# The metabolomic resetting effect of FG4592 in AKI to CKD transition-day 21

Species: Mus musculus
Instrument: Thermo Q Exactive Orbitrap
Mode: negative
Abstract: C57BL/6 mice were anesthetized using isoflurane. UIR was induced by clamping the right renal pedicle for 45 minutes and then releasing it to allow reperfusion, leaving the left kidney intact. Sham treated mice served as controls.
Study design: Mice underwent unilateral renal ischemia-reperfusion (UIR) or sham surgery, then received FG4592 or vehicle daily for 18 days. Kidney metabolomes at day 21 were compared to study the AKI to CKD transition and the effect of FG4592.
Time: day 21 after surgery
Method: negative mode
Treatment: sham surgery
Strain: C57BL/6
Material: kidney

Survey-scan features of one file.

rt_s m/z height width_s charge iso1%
639 497.138 2.8e4 3 - -
639 124.039 3.6e5 5 - -
639 294.064 7.6e4 4 - -
639 263.129 4.1e4 8 - -
639 255.087 2.8e4 4 - -
639 464.127 2.6e4 13 - -
640 136.998 3.3e5 3 - -
640 125.899 4.7e4 7 - -
640 264.125 4.2e4 5 - -
640 325.203 3.0e4 50 - -
640 397.227 3.7e4 9 - -
640 195.810 2.6e4 14 - -
640 155.034 2.6e4 21 - -
640 209.118 3.5e4 8 - -
640 126.038 2.7e4 5 - -
641 136.998 3.6e5 4 1 8
641 391.214 3.0e4 4 - -
641 122.023 4.7e5 8 - -
642 121.028 3.2e5 5 - -
642 343.995 3.2e4 39 - -
642 295.104 3.0e4 44 - -
642 285.135 4.5e4 5 - -
642 330.237 3.7e4 21 - -
643 135.970 3.6e5 23 - -
643 115.919 3.5e5 5 - -
643 275.097 1.2e5 5 - -
643 124.050 2.6e4 12 - -
643 453.286 2.7e4 6 - -
644 125.899 4.4e4 6 - -
644 154.014 2.7e4 29 - -
644 329.234 1.6e5 21 - -
645 124.039 3.6e5 2 - -
645 136.014 2.8e4 6 - -
645 166.025 2.7e4 8 - -
645 235.954 5.9e4 34 - -
645 194.082 3.6e4 47 - -
646 121.028 3.3e5 5 - -
646 197.045 2.8e4 4 - -
646 152.071 3.0e4 30 - -
646 142.923 1.7e5 31 - -
647 142.050 3.9e5 14 - -
647 371.208 1.7e5 4 1 23
647 233.085 7.5e4 4 - -
647 83.024 3.1e4 25 - -
647 199.036 2.8e4 14 - -
647 315.161 5.7e4 12 - -
647 279.125 2.9e4 6 - -
647 271.119 2.8e4 2 - -
648 315.101 4.6e4 3 - -
648 124.039 3.7e5 5 - -
648 129.975 7.1e4 32 - -
648 383.212 4.9e4 3 - -
648 281.117 4.6e4 4 - -
648 296.134 3.3e4 5 - -
648 291.146 2.9e4 4 - -
649 134.888 3.5e4 30 - -
649 155.034 2.8e4 6 - -
649 313.100 2.8e4 6 - -
650 150.888 1.4e5 52 - -
650 353.234 5.7e4 9 - -
650 138.030 4.6e4 40 - -
650 125.899 3.9e4 9 - -
650 169.015 3.7e4 14 - -
650 421.188 7.6e4 3 - -
651 135.970 3.7e5 5 - -
651 136.998 3.5e5 7 - -
651 121.028 3.3e5 5 - -
651 142.923 1.8e5 4 - -
651 255.124 6.3e4 3 - -
651 121.943 3.0e4 17 - -
651 201.124 2.9e4 17 - -
651 619.262 3.7e4 6 - -
651 183.076 3.4e4 8 - -
651 269.087 3.2e4 4 - -
651 241.145 3.0e4 12 - -
651 176.011 2.9e4 11 - -
651 172.040 2.8e4 10 - -
652 351.041 2.6e4 13 - -
652 175.061 3.6e4 24 - -
652 155.009 2.8e4 22 - -
652 132.065 2.7e4 28 - -
652 118.029 2.6e4 5 - -
653 259.192 5.3e4 8 - -
653 210.066 2.7e4 7 - -
654 115.919 3.9e5 10 - -
654 121.028 3.1e5 3 - -
654 301.122 7.2e4 7 - -
654 271.110 3.5e4 3 - -
654 221.118 3.2e4 8 - -
655 136.998 3.4e5 3 - -
655 309.208 3.0e4 21 - -
655 185.118 2.8e4 12 - -
656 158.081 4.8e5 292 - -
656 125.899 4.4e4 7 - -
656 134.035 3.9e4 20 - -
656 165.030 3.7e4 13 - -
656 218.950 2.9e4 4 - -
656 242.176 2.8e4 10 - -
656 241.145 2.6e4 5 - -
656 130.050 2.5e5 48 - -
